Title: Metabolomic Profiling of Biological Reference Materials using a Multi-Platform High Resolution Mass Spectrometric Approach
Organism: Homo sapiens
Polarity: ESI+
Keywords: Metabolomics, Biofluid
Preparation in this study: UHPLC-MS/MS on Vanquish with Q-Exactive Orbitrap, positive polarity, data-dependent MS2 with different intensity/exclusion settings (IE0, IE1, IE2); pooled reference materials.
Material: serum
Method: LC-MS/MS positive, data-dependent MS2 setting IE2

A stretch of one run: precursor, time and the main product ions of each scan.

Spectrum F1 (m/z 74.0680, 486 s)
High: 56.0578. Mid: 56.0498,59.5212,74.0681. Low: 57.0337,68.5264,71.0290.

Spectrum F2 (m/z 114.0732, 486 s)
High: 72.9371,90.9475. Mid: 91.0572,108.9582. Low: 72.0808,73.0467.

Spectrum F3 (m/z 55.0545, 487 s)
High: 55.0545. Mid: 53.0025,53.0389. Low: 51.0233.

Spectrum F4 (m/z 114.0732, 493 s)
High: 72.9371,90.9476. Mid: 91.0573,108.9582. Low: 72.0807,73.0467.

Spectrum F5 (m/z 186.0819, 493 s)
High: 186.0818. Mid: 85.0283,100.0757,114.0550,126.0548,140.0706. Low: 84.0443,89.1213,90.8629,125.9623,144.0653,150.1813,150.9683.

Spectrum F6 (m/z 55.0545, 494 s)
High: 55.0545. Mid: 53.0025,53.0389. Low: 51.0232.

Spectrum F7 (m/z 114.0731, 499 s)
High: 72.9371,90.9476. Mid: 91.0573. Low: 72.0808,73.0467,108.9582.

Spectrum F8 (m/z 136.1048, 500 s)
High: 91.0541,119.0490. Low: 118.0649.

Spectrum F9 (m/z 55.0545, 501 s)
High: 55.0545. Mid: 53.0025,53.0389. Low: 51.0232.

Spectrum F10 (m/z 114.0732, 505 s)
High: 72.9371,90.9476. Mid: 91.0572,108.9581. Low: 72.0807,73.0467.

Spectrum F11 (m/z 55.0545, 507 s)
High: 55.0545. Mid: 53.0025,53.0389. Low: 51.0234.

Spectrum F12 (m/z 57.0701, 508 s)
High: 53.0025. Mid: 53.9978.

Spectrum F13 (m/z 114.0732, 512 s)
High: 72.9371,90.9476. Mid: 91.0573,108.9582. Low: 70.0652,73.0467.

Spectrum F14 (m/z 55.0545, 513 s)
High: 55.0545. Mid: 53.0025,53.0389. Low: 51.0232.

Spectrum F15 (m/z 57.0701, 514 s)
High: 53.0026.

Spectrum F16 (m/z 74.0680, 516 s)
High: 56.0578. Mid: 56.0497,74.0679. Low: 57.0337,59.5213,60.0218,65.9743,68.5264,69.0270,69.5252,71.0290.

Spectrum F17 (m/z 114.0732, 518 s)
High: 72.9371,90.9476. Mid: 91.0572,108.9582. Low: 72.0807,73.0467.

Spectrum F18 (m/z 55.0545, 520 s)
High: 55.0545. Mid: 53.0025,53.0389. Low: 51.0233.

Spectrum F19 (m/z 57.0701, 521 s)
High: 53.0026. Mid: 55.0545.

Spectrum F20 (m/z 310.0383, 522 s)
High: 263.0299. Mid: 245.0196,246.0035,292.0285,310.0394. Low: 165.9919,166.1016,217.0063,275.0010,293.0107.

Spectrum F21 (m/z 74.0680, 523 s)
High: 56.0578. Mid: 56.0498,59.5213,74.0681. Low: 54.0423,57.0337,60.5202,64.0037,68.5265,71.0290.

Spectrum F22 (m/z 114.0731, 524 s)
High: 72.9371,90.9476. Mid: 91.0572,108.9581. Low: 72.0807,73.0467.

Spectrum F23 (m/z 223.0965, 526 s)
High: 223.0966. Low: 75.0766,95.0569,176.9799,204.1578.

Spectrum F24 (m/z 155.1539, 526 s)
High: 113.9636,131.9741. Mid: 72.9371,90.9476,155.1541. Low: 55.9347,73.0760,108.9581,128.9507,146.9613.

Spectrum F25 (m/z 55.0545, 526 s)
High: 55.0545. Mid: 53.0025,53.0389. Low: 51.0233.

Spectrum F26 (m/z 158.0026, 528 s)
High: 125.0023. Mid: 97.0073,106.9918,130.0651. Low: 70.9419,78.9972,111.9680,112.1119,134.9722.

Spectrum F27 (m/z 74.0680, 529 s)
High: 56.0579. Mid: 56.0498,59.5213,68.5264,74.0679. Low: 50.5162,57.0336,57.0402,60.0216,60.5201,71.0289,71.5294.

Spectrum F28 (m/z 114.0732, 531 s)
High: 72.9371,90.9476. Mid: 91.0572,108.9582. Low: 71.0291,72.0808,73.0467.

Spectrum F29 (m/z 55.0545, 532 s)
High: 55.0545. Mid: 53.0025,53.0389. Low: 51.0233.

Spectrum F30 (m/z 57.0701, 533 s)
High: 53.0025.

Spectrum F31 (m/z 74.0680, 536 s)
High: 56.0578. Mid: 56.0497,59.5213,71.0291,74.0679. Low: 50.9117,54.0422,57.0337,59.2913,68.5265,69.5250,71.5294,72.0279.

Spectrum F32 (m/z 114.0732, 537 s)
High: 72.9371,90.9476. Mid: 91.0572,108.9582. Low: 73.0467.

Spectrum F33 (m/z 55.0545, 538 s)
High: 55.0545. Mid: 53.0025,53.0389. Low: 51.0231.

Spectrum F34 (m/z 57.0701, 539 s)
High: 53.0025.

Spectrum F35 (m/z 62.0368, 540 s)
High: 62.0369. Mid: 59.5213. Low: 58.3933.

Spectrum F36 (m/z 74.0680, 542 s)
High: 56.0578. Mid: 56.0497,59.5212,74.0680. Low: 52.0660,57.0337,57.0449,60.5200,65.0972,68.5262,71.0291.

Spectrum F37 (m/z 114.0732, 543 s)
High: 72.9370,90.9475,91.0572. Mid: 108.9581. Low: 72.0807,73.0467.

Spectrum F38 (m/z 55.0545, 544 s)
High: 55.0545. Mid: 53.0025,53.0389. Low: 51.0231.

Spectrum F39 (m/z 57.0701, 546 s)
High: 53.0025.

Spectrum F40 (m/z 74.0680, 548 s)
High: 56.0579. Mid: 56.0497,68.5265,71.0290,74.0678. Low: 57.0338,59.5213,69.0267,69.5250.

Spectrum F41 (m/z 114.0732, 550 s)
High: 72.9371,90.9476,91.0573. Mid: 108.9582. Low: 72.0809,73.0467.

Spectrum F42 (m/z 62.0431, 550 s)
High: 62.0432. Low: 57.8188,59.5213.

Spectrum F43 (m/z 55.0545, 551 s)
High: 55.0545. Mid: 53.0025,53.0389.

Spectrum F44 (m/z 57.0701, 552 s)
High: 53.0025.

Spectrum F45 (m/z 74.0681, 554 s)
High: 56.0578. Mid: 56.0497,59.5213,68.5264,71.0290,74.0681. Low: 57.0338,60.0216,60.5201,69.0127,69.5251.

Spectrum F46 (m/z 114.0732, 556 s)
High: 72.9371,90.9476,91.0573. Mid: 108.9582. Low: 72.0808,73.0467.

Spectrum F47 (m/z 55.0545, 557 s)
High: 55.0545. Mid: 53.0025,53.0389. Low: 51.0233.

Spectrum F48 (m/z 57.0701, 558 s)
High: 53.0025. Mid: 55.0547.

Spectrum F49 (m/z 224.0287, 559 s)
High: 224.0291. Low: 94.9366,116.9663,139.9816,147.1338,156.9975,180.0378,199.0443,201.0603.

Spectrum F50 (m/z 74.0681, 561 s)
High: 56.0578. Mid: 56.0497,57.0337,59.5213,68.5264,74.0680. Low: 58.0654,60.0217,60.5199,71.0291,71.5305,72.0279.

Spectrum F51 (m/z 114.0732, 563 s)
High: 72.9370,90.9475,91.0572. Mid: 73.0467,108.9581. Low: 72.0808.

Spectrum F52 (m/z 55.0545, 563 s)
High: 55.0545. Mid: 53.0025,53.0389. Low: 51.0232.

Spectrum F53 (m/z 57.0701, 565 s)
High: 53.0025.

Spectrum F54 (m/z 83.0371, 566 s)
High: 71.0291,80.0342. Mid: 55.0545,72.0278. Low: 58.9981,59.9989,60.0218,60.9579,62.0239,63.9261,71.0561,72.0311,78.0088,81.0330.

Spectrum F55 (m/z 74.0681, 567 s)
High: 56.0579. Mid: 56.0498,59.5213,68.5264,74.0680. Low: 57.0337,57.0448,60.0219,60.5201,69.0268,71.0292.

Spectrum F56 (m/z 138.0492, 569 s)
High: 55.9346,128.9506. Mid: 88.9682. Low: 70.9581,81.0697,82.0732,110.0603,110.0964,114.9708,121.0283.

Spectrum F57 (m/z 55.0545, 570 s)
High: 55.0545. Mid: 53.0026,53.0389. Low: 51.0233.

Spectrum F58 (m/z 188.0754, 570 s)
High: 86.0962,114.0912,165.0500. Mid: 53.0229,153.0993.

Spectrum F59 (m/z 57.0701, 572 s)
High: 53.0025.

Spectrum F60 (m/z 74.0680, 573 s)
High: 56.0578. Mid: 56.0498,59.5213,68.5264,71.0290,74.0679. Low: 52.4118,57.0337,57.0450,60.5201,72.0278.

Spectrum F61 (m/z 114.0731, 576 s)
High: 72.9371,90.9475,91.0572. Mid: 69.0699,73.0467,108.9582. Low: 71.0291,72.0807,86.0714,86.0963.

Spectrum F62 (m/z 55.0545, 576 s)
High: 55.0545. Mid: 53.0025,53.0389. Low: 51.0233.

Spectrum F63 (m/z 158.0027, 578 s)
High: 125.0024. Mid: 97.0075,106.9917. Low: 111.9688,112.0758,116.9612,134.9724.

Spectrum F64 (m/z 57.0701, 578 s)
High: 53.0025.

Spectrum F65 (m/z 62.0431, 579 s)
High: 62.0432. Low: 53.1815,53.5495,55.0935,59.5213,60.2812.

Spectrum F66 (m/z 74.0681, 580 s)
High: 56.0578. Mid: 56.0498,59.5213,68.5265,71.0290,74.0681. Low: 57.0338,60.0219,71.5296.

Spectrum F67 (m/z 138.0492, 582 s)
High: 55.9346,128.9506. Mid: 88.9683,91.1131. Low: 58.0700,70.9579,82.0733,96.0888,106.9788,110.0596,114.9705,121.0281.

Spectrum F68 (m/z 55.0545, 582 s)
High: 55.0545. Mid: 53.0025,53.0389. Low: 51.0233.

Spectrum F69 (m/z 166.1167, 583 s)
High: 120.0805. Mid: 142.9667,148.0389. Low: 56.9650,59.0318,74.0865,83.9756,92.0825,102.0217,115.9638,120.0314,128.8252,131.0488,133.9743.

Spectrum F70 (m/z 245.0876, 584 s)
High: 204.0605,222.0713. Mid: 178.0817. Low: 69.0698,126.0140,200.0828,240.0828.

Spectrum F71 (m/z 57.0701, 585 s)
High: 53.0025.

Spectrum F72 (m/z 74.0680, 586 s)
High: 56.0579. Mid: 56.0497,57.0337,59.5213,68.5265,74.0682. Low: 58.9983,60.0218,71.0292.

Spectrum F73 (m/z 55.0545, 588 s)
High: 55.0545. Mid: 53.0025,53.0389. Low: 51.0231.

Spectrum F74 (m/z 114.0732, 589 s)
High: 72.9370,90.9475,91.0572. Mid: 69.0699,73.0467,108.9581. Low: 71.0291,72.0807,86.0711.

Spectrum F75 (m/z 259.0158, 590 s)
High: 259.0143. Low: 58.0651,61.0153,78.0674,87.9080,129.8578,132.0966,168.0283,175.0148,214.7560,238.1370,241.9574.

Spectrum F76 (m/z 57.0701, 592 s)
High: 53.0026.

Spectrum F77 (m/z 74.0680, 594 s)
High: 56.0578. Mid: 56.0498,59.5213,68.5264,71.0291. Low: 54.0422,57.0337,57.0705,60.0217,60.5200,72.0276.

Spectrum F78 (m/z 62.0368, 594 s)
High: 62.0369. Low: 59.5213.

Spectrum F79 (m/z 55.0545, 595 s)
High: 55.0545. Mid: 53.0025,53.0389. Low: 51.0232.

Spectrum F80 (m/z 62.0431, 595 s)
High: 62.0432. Low: 59.5212.

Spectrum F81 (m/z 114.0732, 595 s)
High: 72.9371,90.9475,91.0572. Mid: 73.0467,108.9582. Low: 69.0700,71.0290,72.0805,86.0713.

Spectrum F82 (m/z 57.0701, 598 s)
High: 53.0025.

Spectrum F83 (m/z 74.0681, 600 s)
High: 56.0578. Mid: 56.0499,59.5212,68.5264,74.0681. Low: 54.0423,57.0338,60.5202,69.0269,71.0291.

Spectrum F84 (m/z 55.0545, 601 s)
High: 55.0545. Mid: 53.0025,53.0389. Low: 51.0233.

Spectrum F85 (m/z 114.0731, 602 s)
High: 72.9371,90.9476,91.0572. Mid: 73.0467. Low: 71.0291,72.0807,108.9582.

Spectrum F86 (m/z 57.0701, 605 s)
High: 53.0025.

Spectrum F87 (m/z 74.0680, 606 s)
High: 56.0579. Mid: 56.0497,59.5212,68.5265,71.0292,74.0680. Low: 57.0337,60.0217,63.0347,66.9410,68.9733,69.0270,69.5254.

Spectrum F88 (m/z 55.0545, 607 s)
High: 55.0545. Mid: 53.0025,53.0389. Low: 51.0233.

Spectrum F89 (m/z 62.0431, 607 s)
High: 62.0432. Low: 51.3539,59.5213.

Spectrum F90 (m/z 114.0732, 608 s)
High: 72.9371,90.9476,91.0572. Mid: 73.0467. Low: 71.0291,72.0808,86.0711,108.9582.

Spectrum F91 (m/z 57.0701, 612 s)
High: 53.0025.
